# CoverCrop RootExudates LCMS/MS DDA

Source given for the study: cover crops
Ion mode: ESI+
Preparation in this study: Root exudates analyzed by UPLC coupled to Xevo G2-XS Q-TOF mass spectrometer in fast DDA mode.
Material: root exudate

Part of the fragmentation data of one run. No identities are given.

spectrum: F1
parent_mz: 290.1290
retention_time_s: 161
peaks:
69.035=3, 81.069=3, 96.042=13, 96.047=16
96.054=6, 111.045=93, 119.059=5, 127.098=6
128.072=76, 146.109=6, 147.045=27, 172.060=100
173.069=6, 190.066=5, 190.075=5, 213.096=5
213.107=5, 254.138=52, 255.127=11, 255.146=5
272.149=91, 273.161=10

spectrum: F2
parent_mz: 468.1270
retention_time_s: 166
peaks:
140.076=29, 145.054=25, 145.064=25, 154.060=25
160.040=100, 160.050=41, 195.044=38, 208.092=33
232.965=36, 273.095=32, 279.032=25, 312.150=29
331.092=65, 331.104=77, 332.093=38, 332.103=81
334.756=33, 335.200=28, 340.806=32, 342.003=37
347.367=62, 386.986=30

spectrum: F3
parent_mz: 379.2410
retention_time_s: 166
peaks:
81.070=45, 98.060=38, 120.077=34, 120.090=100
151.082=42, 168.066=100, 170.036=34, 173.080=47
187.146=36, 211.094=45, 217.112=38, 221.090=72
221.188=45, 226.051=36, 227.107=77, 234.029=38
241.013=74, 248.072=62, 259.122=36, 333.161=38
336.134=40, 363.079=36

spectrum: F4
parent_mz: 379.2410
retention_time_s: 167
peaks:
113.075=37, 115.086=35, 122.066=42, 149.032=60
184.094=67, 206.051=35, 213.078=53, 214.994=35
216.153=68, 227.106=35, 249.160=35, 252.213=37
256.084=81, 257.046=42, 258.004=49, 266.023=47
279.134=49, 289.122=37, 310.958=70, 333.151=100
334.176=58, 343.196=40

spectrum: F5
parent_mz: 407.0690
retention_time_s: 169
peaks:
69.037=25, 115.046=45, 128.036=33, 209.140=23
213.054=21, 227.092=38, 237.121=23, 245.167=35
246.071=33, 256.002=25, 262.131=22, 271.111=32
279.205=24, 287.139=66, 287.155=100, 287.171=31
327.138=46, 327.160=24, 349.176=39, 361.139=23
389.205=23, 390.158=24

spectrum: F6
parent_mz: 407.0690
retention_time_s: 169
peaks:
131.131=31, 175.051=19, 196.136=30, 227.156=30
244.047=18, 244.127=29, 244.158=43, 264.117=18
264.128=19, 265.113=19, 268.966=23, 272.212=49
275.114=38, 287.139=26, 287.150=100, 288.042=24
303.148=22, 326.106=34, 327.135=18, 359.262=18
361.109=18, 371.189=21

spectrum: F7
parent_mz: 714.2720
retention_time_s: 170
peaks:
214.147=27, 214.156=16, 217.075=4, 232.151=15
232.161=15, 255.029=4, 330.079=5, 368.963=5
539.278=8, 549.000=6, 588.955=7, 599.104=5
605.947=5, 610.315=5, 633.078=4, 642.120=5
669.035=6, 696.261=49, 696.280=100, 697.264=15
698.265=6

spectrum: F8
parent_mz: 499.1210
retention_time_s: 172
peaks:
114.104=10, 158.112=8, 167.058=8, 207.051=6
207.059=11, 207.071=6, 207.117=8, 208.064=5
258.222=4, 331.102=100, 332.105=7, 337.187=31
338.196=5, 340.111=7, 347.164=4, 347.191=4
364.118=5, 399.977=11, 447.672=8, 463.263=4
485.184=4, 499.126=10

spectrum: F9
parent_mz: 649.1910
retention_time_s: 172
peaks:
163.064=3, 163.886=4, 174.099=7, 231.077=5
265.143=5, 322.989=5, 329.053=6, 345.078=5
373.118=5, 381.085=6, 381.883=4, 431.003=6
436.963=9, 471.148=4, 478.840=4, 483.859=4
487.136=22, 487.162=9, 553.139=7, 554.827=4
599.088=5, 649.200=100

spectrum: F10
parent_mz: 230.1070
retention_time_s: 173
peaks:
70.032=11, 81.070=10, 81.075=7, 83.086=16
84.959=7, 85.039=8, 85.060=7, 88.041=39
102.055=100, 102.066=16, 105.037=9, 121.032=7
124.085=12, 130.889=13, 148.086=6, 151.923=6
162.071=8, 165.016=7, 172.091=7, 184.132=8
214.144=7, 221.076=16

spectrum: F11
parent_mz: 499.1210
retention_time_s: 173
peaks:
207.061=4, 207.074=3, 243.086=4, 301.006=3
303.369=4, 313.097=4, 331.050=4, 331.099=100
336.181=4, 336.193=3, 337.060=4, 337.191=3
337.202=3, 341.146=6, 343.142=4, 354.161=3
399.833=6, 400.990=3, 422.983=3, 438.193=3
481.144=4, 482.337=4

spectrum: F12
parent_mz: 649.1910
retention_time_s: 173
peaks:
361.305=3, 369.260=5, 382.124=3, 386.175=3
396.281=3, 437.147=3, 452.220=2, 460.919=3
469.014=3, 475.081=3, 478.226=3, 480.225=2
484.114=3, 487.143=8, 487.161=7, 488.141=3
515.223=4, 605.178=2, 626.676=3, 631.049=3
649.198=100

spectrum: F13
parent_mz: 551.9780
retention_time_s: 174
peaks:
171.120=3, 178.123=4, 193.967=100, 193.978=30
194.979=13, 207.046=4, 226.140=3, 237.953=19
238.878=6, 238.959=4, 268.070=4, 269.997=3
310.179=17, 325.123=4, 383.121=3, 390.168=4
429.257=3, 460.717=3, 489.046=4, 507.221=3
516.134=6, 535.148=3

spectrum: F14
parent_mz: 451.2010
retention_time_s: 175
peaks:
109.071=62, 110.074=46, 132.009=44, 149.020=50
157.045=52, 164.927=67, 191.012=44, 224.101=54
232.987=54, 234.127=58, 254.976=46, 294.985=52
296.192=50, 323.142=46, 326.144=96, 331.204=71
341.978=92, 344.068=62, 346.911=100, 379.128=60
406.255=48, 424.154=50

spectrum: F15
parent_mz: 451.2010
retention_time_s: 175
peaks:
90.980=44, 110.064=39, 127.047=46, 129.055=33
154.118=50, 173.038=54, 190.975=52, 195.061=44
195.084=44, 198.909=61, 235.117=100, 236.129=44
249.071=46, 261.141=85, 287.054=35, 290.147=57
292.900=37, 322.255=35, 341.161=63, 383.082=37
405.194=41, 433.190=39

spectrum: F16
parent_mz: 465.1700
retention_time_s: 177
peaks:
85.029=23, 112.122=60, 194.012=18, 210.827=23
235.128=19, 249.004=19, 258.127=19, 260.892=19
268.155=19, 303.147=19, 319.140=20, 356.156=22
360.121=19, 361.156=42, 378.109=22, 383.164=18
384.760=18, 403.187=18, 421.287=25, 425.169=38
425.192=100, 448.166=29

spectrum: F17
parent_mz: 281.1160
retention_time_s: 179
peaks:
79.058=30, 83.048=22, 83.086=20, 86.062=26
96.079=25, 100.038=25, 134.097=25, 138.102=37
142.089=27, 150.057=29, 153.071=26, 165.100=35
168.044=21, 180.091=23, 181.020=38, 194.917=20
200.200=38, 203.057=100, 218.116=21, 237.162=21
240.091=22, 264.247=24

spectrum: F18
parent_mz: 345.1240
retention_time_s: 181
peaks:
131.075=40, 139.038=35, 141.097=40, 166.066=42
175.045=48, 181.081=55, 192.061=35, 192.955=52
200.078=68, 202.102=43, 218.047=48, 227.105=50
230.047=52, 233.073=42, 246.077=35, 247.129=47
249.169=100, 257.990=37, 259.017=37, 264.164=40
270.022=37, 327.117=35

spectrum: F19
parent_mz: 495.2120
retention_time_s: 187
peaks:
171.076=100, 202.066=76, 203.110=61, 213.125=51
244.156=49, 248.995=44, 279.130=46, 351.015=49
356.853=46, 404.205=68, 418.662=61, 423.101=44
431.050=44, 438.256=44, 450.097=59, 454.668=80
478.159=71, 478.191=54, 478.240=56

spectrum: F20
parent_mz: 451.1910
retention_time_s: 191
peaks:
85.030=53, 87.092=51, 108.084=38, 118.084=38
133.971=51, 170.006=40, 172.050=81, 226.140=55
251.057=57, 258.146=55, 260.107=68, 261.079=45
326.105=60, 334.268=45, 341.984=43, 351.052=45
352.155=47, 365.123=51, 375.650=100, 394.251=40
407.275=57, 433.192=40

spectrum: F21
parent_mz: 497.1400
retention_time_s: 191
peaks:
195.070=55, 218.123=27, 278.222=43, 295.153=32
304.989=30, 315.813=73, 331.098=100, 331.108=38
332.026=77, 336.147=59, 355.067=40, 362.080=33
375.827=45, 401.332=44, 405.164=32, 412.491=30
438.090=36, 452.215=43, 456.134=34, 470.295=29
480.202=29, 480.234=60

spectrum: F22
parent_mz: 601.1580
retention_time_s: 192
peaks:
127.072=61, 260.203=55, 311.054=73, 313.268=67
323.080=55, 340.193=82, 366.077=55, 374.130=55
382.126=58, 393.770=55, 394.098=61, 404.007=61
422.009=73, 425.069=67, 434.118=64, 442.149=64
455.133=70, 457.136=100, 510.065=64, 537.064=58
593.222=55

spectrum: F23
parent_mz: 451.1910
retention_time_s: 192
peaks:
94.066=47, 126.057=67, 127.072=63, 165.108=47
175.089=49, 222.142=56, 232.055=47, 246.935=56
255.062=47, 296.166=44, 307.197=63, 319.204=56
330.125=44, 367.933=51, 374.201=60, 376.227=58
380.198=56, 392.924=63, 393.243=47, 393.749=77
433.209=100, 433.311=49

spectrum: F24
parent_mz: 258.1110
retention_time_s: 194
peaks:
91.058=11, 106.070=8, 114.094=45, 115.094=12
118.072=10, 131.055=12, 139.084=15, 145.058=8
157.063=13, 173.044=8, 178.127=11, 188.083=25
188.091=11, 196.137=18, 198.091=12, 199.103=100
199.116=13, 200.116=29, 214.065=23, 240.129=21
240.140=34, 242.172=12

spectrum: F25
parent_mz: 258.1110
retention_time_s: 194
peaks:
72.085=11, 82.065=5, 100.075=4, 103.050=4
114.092=28, 114.101=6, 117.058=4, 124.121=5
129.068=14, 145.060=6, 171.078=15, 171.867=5
181.092=4, 196.133=23, 199.105=100, 200.083=5
200.110=7, 213.134=4, 214.066=9, 240.132=18
241.200=5, 242.173=10

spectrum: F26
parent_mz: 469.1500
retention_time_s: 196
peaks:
100.044=27, 159.004=22, 159.044=21, 209.172=30
227.190=43, 252.992=21, 266.147=44, 271.006=48
280.996=31, 311.119=20, 322.243=31, 323.116=23
340.272=27, 355.815=20, 357.101=21, 357.286=100
386.965=31, 386.979=44, 392.209=43, 395.145=31
405.998=24, 453.329=31

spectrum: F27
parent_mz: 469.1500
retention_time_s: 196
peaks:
114.091=35, 131.096=28, 150.025=20, 191.106=20
219.956=30, 227.013=30, 237.004=35, 242.019=40
244.203=44, 255.020=26, 261.897=20, 305.101=21
321.045=21, 323.120=46, 333.106=20, 340.263=40
341.989=39, 344.115=18, 357.291=100, 364.144=27
386.965=69, 386.984=20

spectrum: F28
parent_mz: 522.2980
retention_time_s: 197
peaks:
160.991=49, 163.087=44, 183.101=38, 215.153=38
217.107=46, 226.176=49, 232.147=38, 251.083=38
261.125=44, 281.102=40, 285.108=57, 301.057=40
365.158=59, 394.256=40, 431.153=40, 437.093=80
440.988=49, 469.268=88, 477.971=40, 479.198=46
514.229=40, 522.294=100

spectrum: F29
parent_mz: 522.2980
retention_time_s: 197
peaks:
108.084=31, 133.026=31, 140.067=33, 196.041=52
201.963=44, 234.042=67, 252.137=41, 259.099=41
261.967=31, 305.983=31, 313.090=52, 314.165=31
345.892=36, 377.208=100, 392.966=34, 424.861=36
443.198=37, 462.274=64, 463.146=47, 492.281=37
496.196=39, 505.276=39

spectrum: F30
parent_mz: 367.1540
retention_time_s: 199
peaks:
144.070=70, 153.019=39, 160.085=48, 179.085=42
189.050=38, 191.013=86, 192.147=39, 207.021=45
212.109=38, 223.109=53, 224.115=41, 235.003=42
236.969=47, 239.135=59, 243.129=41, 267.136=45
275.049=38, 286.184=39, 307.125=41, 307.168=89
327.021=100, 349.027=41

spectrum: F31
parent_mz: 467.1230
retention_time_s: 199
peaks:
149.028=32, 164.107=2, 213.123=3, 224.000=4
226.005=5, 242.000=10, 243.012=3, 250.098=2
251.984=3, 251.999=9, 269.998=9, 275.080=3
279.977=7, 279.989=10, 295.976=12, 297.998=3
323.972=10, 341.984=15, 354.112=3, 367.228=2
385.975=100, 403.978=4

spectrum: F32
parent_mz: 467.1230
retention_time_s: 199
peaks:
105.034=3, 149.022=3, 219.941=3, 220.960=3
226.009=3, 235.989=3, 242.000=6, 251.987=10
269.998=9, 279.982=4, 279.997=3, 295.248=3
295.985=3, 297.985=3, 313.989=6, 321.093=3
323.975=10, 336.242=3, 341.977=9, 341.991=8
385.971=100, 423.225=3

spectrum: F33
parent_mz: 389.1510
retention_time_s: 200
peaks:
96.045=22, 100.114=22, 127.075=29, 139.008=22
149.025=35, 149.115=23, 190.152=23, 195.089=27
217.119=22, 226.127=22, 226.148=22, 241.020=21
248.064=32, 248.136=21, 285.124=28, 288.911=21
289.927=32, 295.079=22, 328.105=29, 330.105=76
343.209=22, 389.148=100

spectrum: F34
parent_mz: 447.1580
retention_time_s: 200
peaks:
89.060=50, 127.088=38, 127.098=41, 146.072=67
147.061=45, 158.116=36, 171.008=69, 177.022=36
187.064=81, 225.080=36, 231.141=36, 269.199=100
278.026=48, 281.085=40, 301.127=81, 316.151=48
329.087=50, 346.908=81, 349.073=53, 376.159=40
390.172=50, 430.144=50

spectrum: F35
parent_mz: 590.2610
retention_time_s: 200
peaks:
168.043=6, 183.063=23, 183.071=14, 228.181=7
233.087=8, 261.144=5, 271.076=8, 280.163=5
307.140=6, 311.119=15, 313.145=8, 345.121=100
346.112=9, 346.127=6, 381.117=5, 424.121=8
492.183=6, 495.001=5, 501.139=6, 507.925=8
527.191=7, 580.790=5

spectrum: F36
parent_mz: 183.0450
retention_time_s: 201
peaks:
55.957=5, 56.943=8, 56.948=8, 81.073=6
84.045=8, 95.027=10, 97.969=100, 97.977=23
100.934=16, 100.941=8, 100.996=10, 113.001=6
119.056=6, 124.895=6, 124.903=6, 140.010=6
145.016=23, 148.030=7, 165.148=7

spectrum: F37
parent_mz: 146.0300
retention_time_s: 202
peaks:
79.057=6, 81.054=4, 91.051=28, 91.058=5
101.037=12, 101.045=21, 102.035=6, 104.064=4
105.956=8, 118.074=7, 128.049=100, 128.059=27
129.050=4, 129.057=5, 130.064=4

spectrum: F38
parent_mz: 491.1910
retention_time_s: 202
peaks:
115.090=52, 127.055=52, 142.118=54, 157.104=87
197.055=83, 210.142=52, 213.128=58, 222.020=69
239.107=60, 263.063=98, 276.150=81, 277.165=54
307.072=79, 315.094=58, 321.141=62, 331.102=85
344.213=69, 348.095=54, 359.856=73, 382.202=85
399.111=75, 491.197=100

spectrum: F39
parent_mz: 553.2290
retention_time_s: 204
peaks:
184.114=100, 187.051=46, 243.188=60, 276.878=38
295.160=52, 322.171=48, 350.188=42, 354.240=35
391.061=63, 394.210=37, 415.017=37, 417.223=69
426.078=56, 437.855=37, 440.212=60, 440.323=35
454.211=54, 457.244=42, 480.070=46, 482.113=35
493.229=42, 523.322=38

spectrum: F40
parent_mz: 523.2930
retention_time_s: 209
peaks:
112.104=34, 151.041=33, 235.052=37, 235.145=43
243.138=57, 295.067=42, 303.060=45, 339.100=34
352.067=36, 357.921=40, 366.140=30, 377.159=30
379.245=36, 394.234=30, 395.256=31, 477.257=36
478.195=100, 478.314=30, 488.126=31, 505.062=31
505.303=57, 506.171=40

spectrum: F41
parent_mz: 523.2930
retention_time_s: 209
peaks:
149.065=48, 151.037=32, 183.068=37, 193.132=32
195.059=32, 198.907=46, 258.039=33, 273.112=79
291.152=35, 314.135=43, 351.869=48, 359.082=40
361.252=100, 363.236=54, 376.185=38, 378.945=52
379.070=35, 411.161=65, 434.527=40, 465.288=38
505.271=63, 505.289=33

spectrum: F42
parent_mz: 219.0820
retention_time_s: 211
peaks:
105.034=6, 107.054=6, 116.049=4, 118.063=10
118.070=7, 130.065=6, 130.073=9, 132.044=15
132.049=5, 132.080=9, 132.085=7, 135.056=8
141.007=12, 141.017=6, 142.046=5, 142.056=6
142.064=25, 143.079=11, 148.060=6, 160.076=100
161.030=5, 161.088=11

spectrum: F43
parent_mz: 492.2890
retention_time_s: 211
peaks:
152.064=45, 223.142=40, 235.115=53, 284.188=53
290.186=66, 302.086=43, 315.170=51, 338.988=94
339.055=100, 357.961=49, 365.238=51, 382.019=42
391.158=45, 393.209=92, 394.233=51, 404.208=42
406.231=81, 421.210=45, 428.141=42, 433.785=47
449.201=72, 450.115=87

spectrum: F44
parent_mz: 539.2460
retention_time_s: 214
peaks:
194.095=33, 201.010=41, 268.128=41, 280.009=100
285.092=36, 289.049=42, 297.842=33, 311.004=55
332.151=34, 358.949=37, 361.094=36, 374.166=33
374.926=42, 396.192=34, 408.173=39, 422.160=52
468.572=33, 477.099=33, 492.595=66, 493.974=52
497.189=39, 520.171=41

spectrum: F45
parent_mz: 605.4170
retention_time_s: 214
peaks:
96.072=76, 153.065=58, 179.075=64, 249.110=64
347.046=61, 351.068=91, 356.113=73, 370.964=64
371.017=91, 373.060=76, 427.102=64, 441.123=64
443.133=100, 446.259=94, 450.193=70, 457.195=70
465.698=67, 481.253=64, 496.042=61, 525.076=73
571.087=73, 590.802=88

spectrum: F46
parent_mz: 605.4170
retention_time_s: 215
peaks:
115.088=52, 305.187=50, 308.237=50, 345.265=75
349.098=80, 424.099=52, 426.135=55, 437.978=62
440.152=55, 447.239=60, 457.132=72, 467.495=60
485.086=50, 489.187=100, 498.449=57, 522.292=65
524.920=98, 533.294=50, 543.267=50, 561.265=57
573.763=70, 599.293=62

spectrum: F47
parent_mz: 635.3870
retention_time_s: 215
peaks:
81.071=21, 139.071=23, 140.067=25, 140.082=21
312.031=24, 320.931=24, 348.097=21, 349.201=68
354.151=29, 355.081=21, 371.788=24, 460.161=24
463.310=54, 464.184=29, 536.987=24, 557.954=27
564.345=22, 594.152=23, 605.170=30, 618.370=21
630.630=52, 635.379=100

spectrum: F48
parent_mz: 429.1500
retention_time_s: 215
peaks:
85.064=39, 86.060=69, 86.065=32, 100.039=38
114.094=25, 127.062=21, 147.127=22, 181.141=45
182.119=100, 200.134=22, 210.144=35, 223.145=22
226.088=29, 228.157=22, 259.930=22, 265.190=22
276.011=27, 300.807=21, 304.814=45, 309.187=22
327.151=40, 412.191=24

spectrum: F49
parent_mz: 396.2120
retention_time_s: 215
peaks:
115.076=38, 144.986=45, 164.100=35, 166.059=45
180.064=36, 181.088=50, 182.045=47, 188.098=57
194.083=38, 235.088=43, 243.117=48, 267.177=47
268.181=41, 268.196=36, 286.127=38, 291.168=41
295.985=40, 313.067=100, 334.238=40, 337.189=43
353.205=36, 379.188=40

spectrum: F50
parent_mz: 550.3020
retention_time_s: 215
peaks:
140.040=9, 201.125=9, 249.021=9, 281.141=10
291.044=9, 335.099=25, 344.159=11, 346.834=14
362.033=14, 366.193=11, 395.228=11, 406.229=13
407.220=10, 411.131=22, 413.146=13, 414.828=12
435.184=10, 439.268=29, 504.184=10, 519.273=28
528.342=13, 550.308=100

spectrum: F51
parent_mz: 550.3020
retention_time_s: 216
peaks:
82.947=42, 186.087=39, 193.098=34, 269.007=64
292.165=36, 293.014=47, 331.701=49, 334.356=42
340.103=34, 348.147=44, 359.120=39, 393.219=34
393.249=100, 394.255=34, 399.215=34, 400.491=37
406.103=36, 411.151=49, 425.830=34, 480.731=34
522.314=41, 537.169=41

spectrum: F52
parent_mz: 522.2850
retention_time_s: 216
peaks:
138.058=34, 140.072=49, 203.064=33, 238.127=33
280.173=37, 312.088=34, 341.159=41, 364.152=39
379.275=76, 395.264=46, 421.063=43, 433.939=70
434.923=61, 441.205=84, 457.046=37, 458.189=49
477.285=34, 477.302=39, 481.264=33, 501.210=37
505.299=100, 506.263=33

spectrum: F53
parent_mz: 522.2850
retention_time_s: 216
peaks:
134.059=10, 139.089=6, 187.977=11, 223.911=6
224.097=9, 253.002=7, 302.218=8, 325.083=6
338.124=6, 342.134=7, 371.932=9, 372.028=9
398.144=6, 403.855=6, 407.213=9, 410.913=7
431.165=19, 486.148=6, 504.242=16, 506.240=7
513.187=33, 522.292=100

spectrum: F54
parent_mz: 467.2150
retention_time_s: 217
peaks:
108.088=100, 114.092=76, 139.079=33, 140.071=54
162.061=40, 201.121=47, 202.143=36, 227.178=80
234.046=34, 265.113=41, 268.181=33, 271.167=53
289.094=34, 289.120=49, 295.115=36, 305.137=74
331.158=34, 343.226=39, 380.142=46, 403.099=94
405.162=40, 450.094=59

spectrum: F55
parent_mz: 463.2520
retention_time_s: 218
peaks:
95.086=23, 137.080=27, 146.115=54, 163.057=23
166.058=29, 179.101=24, 200.123=24, 215.160=46
230.126=25, 255.080=29, 309.054=32, 317.033=35
319.248=26, 321.193=37, 331.022=27, 363.050=29
374.076=25, 377.043=100, 393.239=29, 427.240=26
445.274=94, 446.244=37

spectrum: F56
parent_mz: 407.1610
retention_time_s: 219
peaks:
135.088=8, 198.120=4, 234.123=4, 287.147=5
333.839=5, 349.184=100, 350.191=12, 371.223=4

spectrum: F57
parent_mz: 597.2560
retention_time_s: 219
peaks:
108.051=73, 139.081=40, 140.070=50, 191.040=38
213.121=48, 225.129=85, 244.119=46, 276.980=42
347.125=46, 360.026=44, 367.394=69, 389.187=77
410.067=38, 410.946=42, 425.100=40, 440.148=54
444.998=58, 480.047=54, 489.049=50, 511.711=52
514.131=48, 539.069=100

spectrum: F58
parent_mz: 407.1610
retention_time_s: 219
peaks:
127.075=9, 150.016=4, 189.063=3, 197.102=3
245.955=3, 251.008=2, 253.106=2, 256.955=3
259.114=2, 271.197=2, 274.066=4, 280.216=2
303.135=3, 306.160=5, 309.942=2, 311.062=5
317.165=3, 349.184=100, 389.245=2, 389.262=4
390.223=2, 390.237=10

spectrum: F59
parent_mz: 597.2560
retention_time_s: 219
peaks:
191.040=38, 193.052=53, 213.092=56, 245.025=51
271.144=38, 304.126=36, 309.987=36, 339.044=36
342.987=80, 354.244=55, 374.137=45, 383.151=36
401.985=60, 406.099=36, 409.032=100, 409.179=56
442.233=53, 455.204=51, 457.182=56, 465.153=40
521.204=51, 554.344=69

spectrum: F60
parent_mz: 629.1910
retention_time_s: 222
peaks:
162.966=42, 165.127=49, 192.125=42, 306.150=28
329.094=28, 334.229=45, 351.229=46, 352.829=28
367.078=44, 417.078=30, 435.059=30, 446.305=56
467.160=59, 483.157=69, 483.257=45, 485.196=100
498.947=35, 498.974=41, 514.263=35, 540.155=56
589.162=38, 613.787=96

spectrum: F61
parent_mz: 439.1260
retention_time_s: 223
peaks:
99.044=38, 108.058=59, 142.099=70, 164.101=35
181.041=33, 196.170=33, 207.153=35, 208.136=33
247.122=40, 249.028=33, 255.105=35, 277.084=62
291.132=38, 310.104=54, 368.148=100, 381.257=38
393.122=37, 397.690=48, 403.115=35, 405.184=41
411.252=56, 422.229=35

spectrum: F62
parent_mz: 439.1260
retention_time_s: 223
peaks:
55.053=29, 113.106=25, 136.120=22, 177.109=20
195.126=19, 226.128=30, 231.162=25, 239.156=19
251.092=20, 266.098=28, 268.063=51, 278.106=33
285.103=25, 300.094=100, 301.214=59, 308.220=19
332.943=30, 333.097=33, 337.130=20, 339.214=30
361.032=23, 380.215=28

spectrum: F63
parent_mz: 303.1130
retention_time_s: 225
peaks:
107.042=20, 107.074=19, 114.074=17, 130.090=21
150.038=17, 162.085=30, 163.099=22, 173.048=17
178.881=19, 186.957=23, 204.062=20, 204.103=17
216.077=25, 217.112=30, 220.102=22, 221.103=23
240.113=31, 244.095=22, 245.126=29, 245.139=100
260.141=24, 286.169=20
